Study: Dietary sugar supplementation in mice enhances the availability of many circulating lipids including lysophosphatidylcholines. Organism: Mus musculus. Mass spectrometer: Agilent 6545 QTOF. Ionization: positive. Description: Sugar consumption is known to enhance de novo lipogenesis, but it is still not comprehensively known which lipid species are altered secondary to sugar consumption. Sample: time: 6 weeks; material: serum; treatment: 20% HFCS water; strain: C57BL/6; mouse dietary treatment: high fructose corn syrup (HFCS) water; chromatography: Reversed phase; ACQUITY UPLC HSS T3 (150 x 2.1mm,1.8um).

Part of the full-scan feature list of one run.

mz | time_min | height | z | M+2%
1244.8 | 3.02 | 6.3e2 | - | -
503.4 | 3.03 | 1.1e3 | - | -
256.3 | 3.03 | 1.0e3 | - | -
579.4 | 3.03 | 5.1e2 | - | -
405.2 | 3.04 | 3.8e2 | - | -
517.4 | 3.05 | 5.9e2 | - | -
578.9 | 3.05 | 5.5e2 | - | -
468.3 | 3.06 | 8.9e2 | - | -
1008.6 | 3.06 | 5.0e2 | 1 | -
625.9 | 3.07 | 1.3e3 | - | -
588.9 | 3.07 | 1.0e3 | - | -
626.4 | 3.07 | 7.0e2 | - | -
557.3 | 3.07 | 5.4e2 | - | -
603.4 | 3.08 | 2.5e3 | 1 | -
516.4 | 3.08 | 2.1e3 | - | -
1070.7 | 3.08 | 1.5e3 | - | -
534.8 | 3.08 | 9.8e2 | - | -
1158.7 | 3.08 | 5.9e2 | - | -
357.1 | 3.08 | 5.2e2 | - | -
177.1 | 3.08 | 4.0e2 | - | -
200.2 | 3.08 | 3.7e2 | - | -
1156.7 | 3.09 | 2.3e3 | - | -
603.9 | 3.09 | 1.6e3 | - | -
556.8 | 3.09 | 8.3e2 | - | -
658.5 | 3.09 | 5.8e2 | - | -
533.1 | 3.09 | 5.3e2 | - | -
258.3 | 3.09 | 4.3e2 | - | -
964.6 | 3.11 | 6.6e2 | - | -
277.2 | 3.11 | 6.3e2 | - | -
1071.7 | 3.11 | 4.6e2 | - | -
581.9 | 3.12 | 2.1e3 | - | -
219.2 | 3.12 | 1.6e3 | - | -
486.3 | 3.12 | 1.3e3 | - | -
732.5 | 3.12 | 6.7e2 | - | -
184.1 | 3.12 | 4.6e2 | - | -
336.2 | 3.12 | 3.8e2 | - | -
334.2 | 3.12 | 1.2e3 | 1 | -
535.8 | 3.12 | 3.6e2 | - | -
416.2 | 3.13 | 3.3e2 | - | -
399.2 | 3.14 | 1.2e3 | - | -
